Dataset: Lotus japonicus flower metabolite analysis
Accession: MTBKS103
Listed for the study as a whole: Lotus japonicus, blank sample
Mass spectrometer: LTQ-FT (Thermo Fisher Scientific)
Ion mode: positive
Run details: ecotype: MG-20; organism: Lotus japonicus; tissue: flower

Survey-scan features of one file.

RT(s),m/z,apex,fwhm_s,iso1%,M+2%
1965,344.135,1.2e4,5,-,-
1966,467.118,3.4e4,8,-,-
1967,481.099,1.5e4,30,-,-
1967,562.215,1.3e4,6,-,-
1968,492.172,3.0e4,8,-,-
1970,475.146,1.3e4,6,-,-
1970,610.142,1.2e4,7,-,-
1971,416.286,9.2e3,6,-,-
1971,314.087,1.8e4,7,-,-
1971,757.222,8.9e3,3,-,-
1972,466.107,4.9e3,3,-,-
1972,305.171,1.1e4,3,-,-
1972,422.055,8.5e3,5,-,-
1973,666.235,2.9e4,8,30,-
1973,215.139,6.2e3,7,-,-
1973,610.185,5.0e3,6,-,-
1974,372.259,3.6e4,2,-,-
1974,741.227,7.3e3,4,-,-
1976,372.240,2.5e4,2,-,-
1976,253.220,1.1e4,40,-,-
1977,621.183,1.2e4,6,-,-
1977,250.209,7.6e3,15,-,-
1977,918.268,9.5e3,9,-,-
1979,305.169,1.7e4,2,-,-
1979,702.233,8.4e3,4,-,-
1979,649.141,6.2e3,2,-,-
1979,512.344,2.6e4,6,-,-
1979,435.259,1.2e4,6,-,-
1979,436.343,1.1e4,24,-,-
1980,714.263,1.0e4,6,-,-
1980,372.244,2.5e4,2,-,-
1980,223.469,2.1e4,2,-,-
1981,564.361,2.8e4,11,-,-
1981,294.259,2.0e4,11,-,-
1981,592.392,8.5e3,5,-,-
1981,644.261,4.2e4,6,-,-
1981,260.113,3.7e4,2,-,-
1981,285.208,2.1e4,2,-,-
1981,416.285,9.4e3,3,-,-
1982,432.281,6.5e3,2,-,-
1982,642.241,4.6e4,9,-,-
1982,302.160,3.5e4,11,-,-
1983,913.313,1.1e4,11,-,-
1983,897.289,8.6e3,16,-,-
1984,645.263,9.3e3,4,-,-
1984,643.245,1.5e4,7,-,-
1984,352.161,1.2e4,11,-,-
1984,922.265,9.6e3,6,-,-
1985,366.213,5.7e4,9,17,-
1985,371.168,2.5e4,9,-,-
1985,896.285,1.8e4,13,-,-
1985,677.172,7.3e3,3,-,-
1986,394.244,2.2e4,10,-,-
1986,579.151,1.6e4,9,-,-
1986,410.203,4.8e3,8,-,-
1986,550.245,5.9e3,3,-,-
1986,391.285,1.6e4,98,-,-
1987,250.210,1.9e4,3,-,-
1987,658.237,2.0e4,7,-,-
1987,408.223,9.9e3,7,-,-
1989,857.274,1.7e4,10,-,-
1989,611.163,9.8e3,17,-,-
1990,534.213,6.6e3,6,-,-
1990,399.162,4.2e4,11,-,-
1990,418.171,8.9e3,7,-,-
1990,581.151,1.7e4,6,-,-
1991,322.296,9.4e3,28,-,-
1992,549.057,1.4e4,5,-,-
1993,786.286,2.2e4,12,-,-
1994,983.125,1.5e4,3,-,-
1994,1013.157,1.4e4,7,-,-
1994,207.159,1.4e4,16,-,-
1996,250.209,1.4e4,4,-,-
1996,1410.338,3.5e4,7,78,-
1996,948.181,2.3e4,6,89,-
1996,271.188,3.0e4,28,-,-
1996,716.128,3.0e4,8,73,-
1996,1393.310,2.5e4,6,-,-
1996,293.055,1.5e4,10,-,-
1996,944.269,9.2e3,4,-,-
1996,285.211,7.6e3,8,-,-
1997,510.162,4.1e4,10,-,-
1997,303.050,2.7e4,8,-,-
1997,484.078,2.2e4,9,65,-
1997,253.221,9.2e3,3,-,-
1998,627.158,3.4e4,10,-,-
1999,466.097,5.6e4,4,-,-
1999,463.088,1.8e4,10,-,-
1999,295.093,1.5e4,6,-,-
2001,1059.269,5.1e4,7,-,-
2001,697.165,4.7e4,7,-,-
2002,1081.252,6.3e4,6,55,-
2002,680.252,3.1e4,8,-,-
2002,1060.273,2.5e4,5,-,-
2003,277.140,2.5e4,3,-,-
2004,597.970,2.8e4,4,-,-
2005,404.229,1.3e4,7,-,-
2006,640.227,5.2e4,10,35,-
2006,1252.369,3.6e4,8,-,-
2007,301.139,7.5e3,3,-,-
2007,1192.281,5.1e4,3,-,-
2008,224.186,2.6e4,3,-,-
2008,1235.345,1.8e4,6,-,-
2008,614.143,1.2e4,3,-,-
2008,253.221,1.1e4,3,-,-
2008,1234.390,1.1e4,4,-,-
2008,618.155,3.2e4,12,-,-
2008,433.114,1.8e4,6,-,-
2008,1253.372,2.0e4,10,63,-
2009,542.262,5.0e4,9,-,-
2010,1197.303,3.4e4,8,55,-
2010,1236.341,9.0e3,3,-,-
2010,256.176,5.5e4,2,-,-
2011,1161.303,5.8e4,7,60,-
2011,1178.328,2.7e4,7,-,-
2012,582.139,2.2e4,3,-,-
2013,603.135,2.4e4,8,-,-
2014,1221.324,1.6e4,8,-,-
2014,240.180,6.7e4,2,-,-
2014,277.140,2.3e4,145,-,-
2014,460.146,1.6e4,7,-,-
2015,388.255,1.7e4,11,-,-
2015,540.246,3.9e4,8,-,-
2015,1238.352,1.5e4,5,75,-
2018,725.127,2.3e4,12,-,-
2019,1303.330,2.9e4,7,62,-
2019,438.234,1.1e4,7,-,-
2019,643.159,1.1e4,3,-,-
2019,250.210,8.7e3,9,-,-
2020,317.066,3.0e4,2,-,-
2020,534.214,2.0e4,17,-,-
2020,658.201,3.4e4,8,27,-
2020,381.090,1.4e4,6,-,-
2020,253.220,1.7e4,7,-,-
2020,686.232,2.7e4,9,-,-
2020,321.145,1.2e4,5,-,-
2020,726.131,8.9e3,3,-,-
2021,446.297,3.2e4,8,-,-
2022,285.209,1.8e4,4,-,-
2024,357.118,2.1e4,9,-,-
2024,250.209,6.8e3,5,-,-
2025,207.161,5.2e4,2,-,-
2025,294.259,2.0e4,9,-,-
2026,802.281,8.7e3,6,-,-
2027,368.155,9.2e3,5,-,-
2028,490.229,2.7e4,9,-,-
2029,436.343,1.2e4,22,-,-
2030,519.292,9.2e3,8,-,-
2030,239.149,4.5e3,3,-,-
2032,495.114,3.5e4,8,-,-
2032,374.145,2.3e4,15,-,-
2032,597.146,1.7e4,8,-,-
2036,610.186,4.6e3,6,-,-
2036,328.234,5.3e4,45,-,-
2036,239.150,1.9e4,3,-,-
2036,671.184,1.4e4,6,-,-
2037,464.250,1.6e4,8,-,-
2037,412.255,8.1e3,5,-,-
2038,503.081,1.6e4,10,-,-
2040,322.296,8.9e3,30,-,-
2040,855.258,7.5e3,4,-,-
2040,404.156,5.1e3,4,-,-
2040,608.387,1.9e4,9,-,-
2041,372.258,2.8e4,3,-,-
2042,468.245,2.3e4,9,-,-
2042,372.127,1.4e4,6,-,-
2043,610.184,7.7e3,4,-,-
2043,515.175,2.0e4,7,-,-
2044,207.159,4.9e4,2,-,-
2044,481.087,6.6e3,4,-,-
2044,428.167,5.5e4,7,22,-
2044,493.193,4.3e4,8,22,-
2044,538.252,1.1e4,4,-,-
2045,679.120,2.2e4,3,-,-
2045,1104.385,1.4e4,4,-,-
2045,266.229,1.3e4,3,-,-
2047,411.142,2.3e4,5,-,-
2047,1075.266,2.6e4,9,64,-
2047,358.087,1.8e4,7,-,-
2047,1212.322,6.1e4,16,40,-
2048,1208.366,5.3e4,14,-,-
2048,614.142,2.6e4,14,-,-
2048,911.727,2.2e4,13,-,-
2050,1234.395,2.3e4,10,-,-
2050,433.114,2.0e4,12,-,-
2050,641.231,1.9e4,11,-,-
2050,250.210,1.0e4,5,-,-
2052,640.227,5.9e4,14,-,-
2052,1208.812,2.8e4,12,-,-
2053,911.225,4.4e4,11,-,-
2053,420.224,1.6e4,7,-,-
2054,240.181,1.8e4,6,-,-
2056,256.175,4.9e4,2,-,-
2056,614.643,1.7e4,8,-,-
2058,961.335,2.8e4,7,46,-
2058,618.154,2.8e4,19,-,-
2058,395.203,1.7e4,10,-,-
2058,260.113,1.4e4,47,-,-
2058,240.181,5.4e4,4,-,-
2059,716.312,1.6e4,4,-,-
2059,966.292,1.5e4,5,-,-
2059,372.258,5.4e4,3,-,-
2059,250.209,1.1e4,5,-,-
2060,548.228,1.1e4,13,-,-
2061,372.127,3.5e4,9,-,-
2061,436.096,2.5e4,7,-,-
2062,542.210,2.3e4,9,-,-
2062,835.231,1.6e4,6,-,-
2062,253.220,1.1e4,3,-,-
2063,663.263,1.3e4,4,-,-
2065,830.276,8.9e3,4,-,-
2065,239.149,5.0e3,3,-,-
2065,631.136,1.3e4,7,-,-
2065,436.343,9.1e3,4,-,-
2065,305.157,4.9e3,4,-,-
2066,388.237,1.2e4,3,-,-
2066,422.077,9.2e3,5,-,-
2066,322.296,8.6e3,10,-,-
2067,465.104,1.6e4,6,-,-
2067,388.255,1.1e4,11,-,-
2068,408.224,8.1e3,5,-,-
2069,843.261,3.8e4,7,-,-
2070,929.241,1.1e4,4,-,-
2071,492.246,3.5e4,9,23,-
2071,844.264,1.6e4,6,-,-
2071,924.283,1.3e4,6,-,-
2071,546.220,8.0e3,6,-,-
2071,285.210,6.5e3,4,-,-
2071,1243.312,3.4e4,7,50,-
2072,634.150,2.7e4,9,-,-
2072,1221.326,1.9e4,3,-,-
2073,252.217,6.6e4,8,-,-
2073,656.222,3.0e4,8,-,-
2073,695.117,1.2e4,5,-,-
2074,287.055,1.9e4,15,-,-
2075,1222.361,6.4e4,15,63,27
2075,1228.319,2.2e4,15,-,-
2075,1219.352,1.6e4,7,-,-
2076,919.223,1.2e4,8,-,-
2077,911.227,1.7e4,6,-,-
2078,634.655,1.2e4,5,-,-
2078,618.152,8.5e3,6,-,-
2078,741.229,4.7e4,9,41,-
2078,1212.322,1.9e4,7,-,-
2079,449.109,2.6e4,15,-,-
2079,1216.805,1.6e4,3,-,-
2079,1208.813,1.2e4,3,-,-
2079,250.210,1.1e4,5,-,-
2080,640.228,1.5e4,8,-,-
2080,566.283,1.1e4,3,-,-
2081,1211.317,2.4e4,12,-,-
2081,556.262,5.4e4,9,25,-
2082,1206.254,1.1e4,3,-,-
2083,260.115,3.2e4,2,-,-
2083,271.188,3.4e4,16,-,-
2083,388.255,7.4e3,4,-,-
2084,612.149,5.5e4,6,-,-
2084,614.172,1.5e4,13,-,-
2084,1221.325,1.2e4,5,-,-
2084,919.726,1.5e4,3,-,-
2084,1227.314,3.4e4,17,-,-
2084,1207.333,2.0e4,11,-,-
2084,641.175,1.8e4,7,-,-
2084,1212.323,9.4e3,3,-,-
2084,1222.284,6.8e3,7,-,-
2085,628.190,3.9e4,9,-,-
2085,1243.312,1.8e4,7,-,-
2085,843.260,1.6e4,7,-,-
2085,266.229,1.2e4,12,-,-
2086,634.150,3.1e4,5,-,-
2087,984.306,2.9e4,5,44,-
2088,379.101,2.3e4,8,-,-
2088,374.139,2.3e4,5,-,-
2088,452.287,1.3e4,9,-,-
2088,402.176,1.2e4,5,-,-
2089,207.159,4.2e4,2,-,-
2090,730.259,1.4e4,6,-,-
2091,207.161,4.8e4,2,-,-
2091,435.260,1.4e4,9,-,-
2093,253.220,2.3e4,3,-,-
2094,660.346,9.8e3,5,-,-
2094,239.149,6.5e3,5,-,-
2095,436.343,1.1e4,8,-,-
2096,490.324,2.1e4,8,-,-
2096,791.263,1.2e4,7,-,-
2097,625.178,1.2e4,7,-,-
2098,652.414,1.4e4,7,-,-
2098,269.113,2.6e4,11,-,-
2098,691.775,5.7e3,5,-,-
2099,481.099,2.0e4,17,-,-
2099,343.090,1.1e4,9,-,-
2099,830.275,7.9e3,7,-,-
2100,207.160,6.4e4,2,-,-
2100,338.135,5.0e4,10,18,-
2100,640.226,1.5e4,11,-,-
2100,934.275,1.2e4,12,-,-
2101,670.237,1.1e4,11,-,-
2102,250.209,1.2e4,6,-,-
2102,508.219,3.9e4,8,24,-
2102,473.182,1.3e4,9,-,-
2102,509.181,1.3e4,6,-,-
2102,436.343,9.0e3,5,-,-
2102,435.260,4.8e3,3,-,-
2103,344.229,4.9e4,5,-,-
2103,950.297,2.9e4,12,50,-
2103,598.346,2.8e4,8,-,-
2103,933.271,2.6e4,11,-,-
2104,340.187,1.6e4,9,-,-
2105,388.254,1.7e4,8,-,-
2106,412.219,1.3e4,8,-,-
2106,765.228,1.2e4,6,-,-
2106,800.265,4.1e4,8,41,-
2108,587.139,6.2e4,11,-,-
2109,325.143,1.1e4,8,-,-
2109,388.255,1.1e4,25,-,-
2110,1151.293,4.4e4,7,55,-
2110,610.215,2.4e4,10,-,-
2110,588.142,2.0e4,8,-,-
2111,285.210,1.8e4,2,-,-
2111,1129.311,5.7e4,7,67,-
2111,354.176,3.3e4,11,-,-
2111,512.235,1.3e4,8,-,-
2111,433.114,6.8e3,3,-,-
2111,271.188,4.3e4,6,-,-
2113,1163.354,3.2e4,6,57,-
2113,600.185,2.3e4,4,-,-
2113,1180.383,1.1e4,3,-,-
2114,1214.422,4.0e4,6,51,-
2114,644.258,1.4e4,8,-,-
2114,250.210,8.7e3,5,-,-
2115,260.113,1.2e4,12,-,-
2115,1219.377,8.8e3,3,-,-
2115,621.181,4.4e4,10,-,-
2115,1138.441,1.5e4,5,-,-
2117,283.176,8.3e3,4,-,-
2118,545.201,8.9e3,5,-,-
2119,728.207,8.9e3,6,-,-
2119,285.210,8.3e3,7,-,-
2120,711.180,2.2e4,7,-,-
2121,436.343,1.0e4,24,-,-
2121,207.160,4.3e4,2,-,-
2122,611.163,1.4e4,9,-,-
2123,482.261,4.6e4,8,23,-
2123,497.201,2.2e4,9,-,-
2123,475.218,1.2e4,9,-,-
2123,239.149,6.4e3,5,-,-
2123,314.118,5.7e3,3,-,-
2124,457.208,2.0e4,8,-,-
2124,788.339,1.3e4,5,-,-
2124,319.079,1.1e4,7,-,-
2124,520.276,9.8e3,4,-,-
2125,460.146,1.3e4,15,-,-
2125,487.216,1.1e4,6,-,-
2125,610.215,9.0e3,7,-,-
2125,1026.466,8.9e3,5,-,-
2126,1012.444,2.3e4,7,47,-
2126,835.326,1.6e4,8,-,-
2127,839.277,1.5e4,8,-,-
2128,834.322,3.9e4,8,-,-
2128,504.196,3.6e4,9,-,-
2128,605.156,8.3e3,8,-,-
2128,1058.429,6.0e4,6,55,-
2128,967.349,1.8e4,8,76,-
2128,566.261,1.6e4,8,-,-
2129,543.185,3.9e4,10,25,-
2129,1063.384,1.2e4,5,-,-
2130,864.333,4.0e4,8,41,-
2132,869.288,1.6e4,5,-,-
2133,250.210,1.9e4,2,-,-
2133,372.166,9.5e3,11,-,-
2135,271.188,4.8e4,2,-,-
2135,786.286,9.6e3,5,-,-
2136,763.210,4.3e4,9,34,-
2137,691.158,1.3e4,9,-,-
2139,524.308,1.7e4,7,-,-
2139,512.235,1.2e4,6,-,-
2139,760.306,3.2e4,9,37,-
2139,786.343,2.4e4,9,-,-
2139,396.151,1.8e4,9,-,-
2139,391.285,1.4e4,88,-,-
2140,432.263,2.3e4,9,-,-
2141,349.090,3.1e4,13,-,-
2141,707.130,1.1e4,2,-,-
2141,670.237,3.3e4,11,41,-
2141,675.193,1.9e4,8,-,-
2141,460.295,9.9e3,5,-,-
2143,1003.333,9.6e3,4,-,-
2144,207.157,4.6e4,2,-,-
2144,640.226,1.9e4,8,-,-
2144,645.181,9.9e3,8,-,-
2145,256.174,4.9e4,2,-,-
2146,297.097,4.9e4,9,-,-
2146,314.124,4.2e4,12,-,-
2146,420.223,6.4e3,4,-,-
2146,319.079,1.6e4,10,-,-
2146,736.321,1.4e4,9,60,-
2148,285.210,8.3e3,31,-,-
2148,239.149,7.0e3,4,-,-
2149,568.241,3.9e4,9,26,-
2150,388.255,8.9e3,25,-,-
